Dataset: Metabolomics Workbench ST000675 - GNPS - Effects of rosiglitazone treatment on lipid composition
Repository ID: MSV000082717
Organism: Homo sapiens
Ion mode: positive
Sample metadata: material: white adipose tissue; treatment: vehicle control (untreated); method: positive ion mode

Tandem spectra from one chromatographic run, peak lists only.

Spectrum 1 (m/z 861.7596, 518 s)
547.468 14
548.474 23
562.454 9
563.463 8
564.465 13
570.457 7
572.474 6
573.485 7
574.487 14
575.499 8
576.503 12
589.477 8
590.484 16
602.519 9
616.498 10
808.687 6
826.694 100
844.697 7

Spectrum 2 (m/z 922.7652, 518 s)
467.371 3
491.372 6
493.386 5
505.386 3
531.399 3
577.517 37
587.474 3
589.481 16
605.472 5
615.496 26
623.484 3
631.489 6
649.501 6
747.611 12
871.733 16
887.727 6
905.737 4
922.764 100

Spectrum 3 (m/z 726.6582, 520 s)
88.114 54
495.437 2
523.471 19
551.498 2
577.520 2
726.655 100

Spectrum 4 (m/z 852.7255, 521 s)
261.221 8
277.216 12
523.469 89
545.453 24
549.484 6
561.449 59
573.484 15
577.515 9
589.479 45
783.678 8
799.677 13
801.691 29
817.687 25
834.712 14
852.720 100

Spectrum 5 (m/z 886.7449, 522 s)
569.454 4
571.469 12
573.484 25
575.498 7
587.465 5
589.478 25
591.490 6
595.467 7
597.483 8
599.500 23
601.510 5
615.493 13
833.698 4
851.707 100
869.714 12
886.740 87

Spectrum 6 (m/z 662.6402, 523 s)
262.253 42
280.264 6
552.508 5
626.623 10
644.630 100
662.633 24

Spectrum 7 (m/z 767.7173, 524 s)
102.129 20
467.370 4
468.376 6
493.386 9
494.389 17
577.514 29
578.519 100

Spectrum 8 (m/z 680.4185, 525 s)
263.238 8
381.293 16
383.315 66
407.317 97
409.333 50
547.479 7
551.304 12
575.494 100
577.518 18
607.409 7
645.580 6
663.466 27

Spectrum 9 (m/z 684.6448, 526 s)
383.315 21
384.319 44
385.322 33
409.331 32
410.335 72
411.338 65
412.350 5
551.493 10
577.517 7
578.520 29
579.523 100

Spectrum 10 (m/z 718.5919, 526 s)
161.131 8
409.330 7
411.345 7
435.341 5
445.324 19
473.366 23
495.440 100
501.387 8
519.435 11
575.492 8
575.505 6
603.528 10
718.594 94

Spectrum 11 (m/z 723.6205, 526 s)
59.065 15
284.258 1
425.362 1
426.378 1
449.352 1
452.382 2
467.363 1
506.433 2
519.439 1
520.447 3
524.477 1
551.481 1
580.370 2
632.628 2
688.617 1
706.501 18
706.629 1
723.617 100

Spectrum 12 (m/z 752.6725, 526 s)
88.115 57
495.438 2
523.468 7
549.481 15
577.516 6
752.669 100

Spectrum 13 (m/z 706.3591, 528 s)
121.103 5
261.227 9
407.313 36
409.325 45
411.348 4
433.318 9
433.340 12
461.364 22
491.400 9
523.469 100
575.504 13
577.513 13
580.352 7
601.495 10
601.522 32

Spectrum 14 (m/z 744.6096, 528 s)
161.134 7
445.329 9
471.347 16
473.359 6
499.375 7
501.391 10
521.454 100
527.405 15
744.607 100

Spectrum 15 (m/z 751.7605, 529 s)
59.064 38
102.133 34
477.360 53
478.354 50
505.390 27
506.393 65
521.464 35
522.460 39
523.470 53
524.472 100
550.481 23
575.500 28
576.488 27
578.519 32
590.489 50
716.599 59
734.590 93
751.764 66

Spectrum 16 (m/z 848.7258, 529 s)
535.471 5
547.473 5
549.483 22
550.487 4
551.469 11
552.510 4
561.486 8
563.486 7
575.478 37
576.507 5
577.481 11
577.516 6
589.484 9
603.501 3
813.688 14
830.721 4
831.682 17
848.726 100

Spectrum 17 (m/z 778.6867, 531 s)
88.114 41
467.409 5
505.385 8
521.455 13
547.467 8
549.481 24
575.500 100
577.514 24
761.631 5

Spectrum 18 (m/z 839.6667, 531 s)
521.452 28
522.456 48
523.470 30
524.473 44
547.470 46
548.472 83
549.484 49
550.488 100
565.473 6
566.475 8
575.501 19
576.503 39
577.520 6
578.519 11
604.534 7
804.709 55
822.719 41
839.668 70

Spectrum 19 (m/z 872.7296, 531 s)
561.488 7
573.449 16
575.465 36
576.499 3
577.486 4
587.472 5
590.475 2
599.434 3
599.498 17
601.511 5
603.526 3
613.478 9
615.499 3
837.666 4
837.702 3
854.718 6
855.698 31
872.725 100

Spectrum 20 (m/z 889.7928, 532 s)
571.469 4
572.474 8
573.484 8
574.488 14
575.500 5
576.503 10
598.486 8
599.499 6
600.503 14
602.520 6
836.716 6
854.724 100
872.733 6

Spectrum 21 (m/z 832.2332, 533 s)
88.112 4
221.083 4
281.052 8
341.014 2
355.068 26
415.037 3
429.085 3
503.106 3
549.483 2
559.438 4
573.487 3
575.495 6
577.109 2
599.502 4
600.507 19
814.674 3
815.681 5
832.231 100

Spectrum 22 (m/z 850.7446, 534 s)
533.455 10
535.468 18
537.483 9
547.469 8
549.483 28
551.466 11
559.467 25
561.484 27
563.501 19
573.485 18
575.502 14
577.482 22
579.496 10
587.501 6
605.513 9
815.704 60
833.706 13
850.739 100

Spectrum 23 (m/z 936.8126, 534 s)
575.500 34
577.519 25
589.479 18
599.498 22
601.516 21
603.530 37
605.538 21
615.496 54
617.504 45
619.525 83
623.500 34
639.494 32
848.636 40
883.771 21
887.720 24
901.759 100
918.717 53
919.735 67

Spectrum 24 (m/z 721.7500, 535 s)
88.113 41
337.275 14
338.280 11
423.344 24
423.375 17
424.344 12
424.377 25
447.354 13
448.343 28
450.366 14
454.401 13
550.486 34
576.503 41
578.515 12
634.650 13
686.614 100
704.624 22
721.750 63

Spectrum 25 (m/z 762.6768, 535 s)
463.375 47
464.379 100
465.383 100
466.394 33
467.398 31
489.392 21
490.394 43
491.398 46
518.426 19
519.430 24
545.448 17
547.460 27
573.476 21
574.489 29
575.490 61
600.499 34
601.508 74
745.618 73

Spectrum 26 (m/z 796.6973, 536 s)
161.132 7
339.288 8
341.303 8
499.375 23
523.372 4
523.435 8
525.392 32
573.485 100
577.514 7
605.548 63
779.629 4

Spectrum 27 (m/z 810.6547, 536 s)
313.270 4
489.390 19
491.406 6
495.437 32
513.392 6
515.407 6
519.434 6
523.469 58
537.447 100
549.485 10
551.498 15
565.477 88
577.515 46
593.509 22
599.501 6
623.498 6
793.632 9
793.680 16

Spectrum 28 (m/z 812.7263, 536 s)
495.439 8
497.444 4
521.454 75
523.470 100
524.473 6
525.479 6
537.449 5
538.454 11
539.458 16
549.486 43
551.499 19
566.484 9
567.486 13
577.515 5
579.523 7
777.693 15
795.697 27
812.717 91

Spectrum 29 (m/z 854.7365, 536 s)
313.272 1
523.470 25
547.470 19
551.502 16
563.465 16
575.500 7
591.494 5
597.487 2
598.489 4
819.705 2
836.714 2
854.731 100

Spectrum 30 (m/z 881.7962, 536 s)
547.470 20
548.472 34
549.486 57
550.489 100
563.464 15
564.467 29
573.486 42
574.489 91
576.504 26
577.518 32
578.520 62
589.480 32
590.484 68
592.500 21
602.518 19
828.710 14
830.727 75
846.722 33
